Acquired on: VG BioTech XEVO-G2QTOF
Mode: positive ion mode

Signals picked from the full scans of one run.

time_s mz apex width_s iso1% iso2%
633 778.531 3.5e2 1 - -
633 113.016 4.0e2 0 - -
634 369.122 5.7e2 2 - -
634 182.962 5.0e2 1 - -
634 90.508 5.5e2 2 - -
635 780.548 5.0e2 1 - -
635 780.539 5.5e2 1 - -
635 778.538 4.0e2 1 - -
635 195.994 3.4e2 2 - -
636 110.020 3.3e2 1 - -
636 335.261 7.7e2 1 - -
636 781.562 5.3e2 1 - -
636 313.272 5.2e2 2 - -
636 243.209 4.0e2 2 - -
636 335.257 9.5e2 2 - -
637 781.550 3.7e2 0 - -
637 186.982 3.3e2 2 - -
637 313.277 5.2e2 1 - -
637 778.524 3.7e2 2 - -
638 184.986 8.6e2 11 - -
638 140.993 4.0e2 1 - -
638 778.554 3.7e2 1 - -
638 781.558 3.7e2 1 - -
639 223.988 6.6e2 6 - -
639 131.534 3.3e2 2 - -
639 781.547 4.0e2 1 - -
639 781.572 5.1e2 1 - -
639 780.571 4.6e2 1 - -
639 778.543 5.3e2 1 47 -
640 111.522 5.4e2 1 - -
640 314.280 3.3e2 1 - -
640 90.511 4.2e2 1 - -
640 90.508 6.5e2 1 - -
640 184.985 4.4e2 1 - -
641 780.553 8.1e2 8 - -
641 314.279 4.2e2 2 - -
641 314.274 4.1e2 2 - -
641 324.293 3.4e2 1 - -
641 778.528 4.0e2 1 - -
641 184.989 3.8e2 1 - -
641 781.555 5.7e2 1 - -
642 324.289 4.6e2 2 27 -
642 269.175 3.4e2 2 - -
642 778.536 6.9e2 1 - -
642 187.149 3.4e2 2 - -
643 411.188 3.4e2 2 - -
643 409.191 5.7e2 2 - -
643 778.542 4.2e2 1 - -
643 173.132 5.0e2 2 - -
643 309.212 4.0e2 2 - -
643 223.989 3.7e2 1 - -
643 263.232 4.2e2 1 - -
644 244.215 3.8e2 2 - -
644 149.133 5.3e2 2 - -
644 279.092 4.0e2 2 - -
644 279.233 3.9e2 2 - -
644 336.262 3.8e2 2 - -
644 163.148 3.7e2 2 - -
644 309.202 3.8e2 2 - -
645 625.448 3.5e2 3 51 -
645 279.094 3.3e2 2 - -
645 781.565 5.6e2 1 - -
646 778.534 4.8e2 4 53 -
647 756.549 6.1e2 0 - -
647 282.278 3.5e2 1 - -
647 112.018 4.6e2 1 - -
647 779.531 3.8e2 1 - -
648 779.554 3.4e2 1 - -
648 366.302 4.3e2 2 - -
648 613.417 3.7e2 1 - -
649 368.427 5.7e2 2 - -
649 368.423 3.8e2 2 - -
649 613.487 3.5e2 2 - -
649 777.477 5.1e2 2 - -
649 615.423 5.0e2 2 - -
650 782.560 8.1e2 1 - -
650 712.465 3.5e2 1 - -
650 615.436 4.3e2 1 - -
650 613.479 5.8e2 2 - -
650 524.370 5.1e2 3 - -
650 805.505 3.9e2 1 - -
650 613.418 3.9e2 1 - -
650 282.275 3.4e2 1 - -
650 606.259 5.4e2 1 - -
651 615.406 5.4e2 1 - -
651 282.285 4.5e2 1 - -
651 609.268 7.4e2 1 - -
651 752.490 5.3e2 1 - -
651 524.380 3.6e2 2 - -
651 279.100 5.2e2 1 - -
651 750.526 4.9e2 1 - -
651 656.283 4.7e2 1 - -
651 112.019 4.7e2 1 - -
651 772.514 3.6e2 1 - -
652 751.524 3.9e2 1 - -
652 242.252 3.9e2 1 - -
652 610.452 3.9e2 2 - -
652 750.508 7.2e2 1 - -
652 595.257 5.8e2 2 - -
652 641.449 5.7e2 2 - -
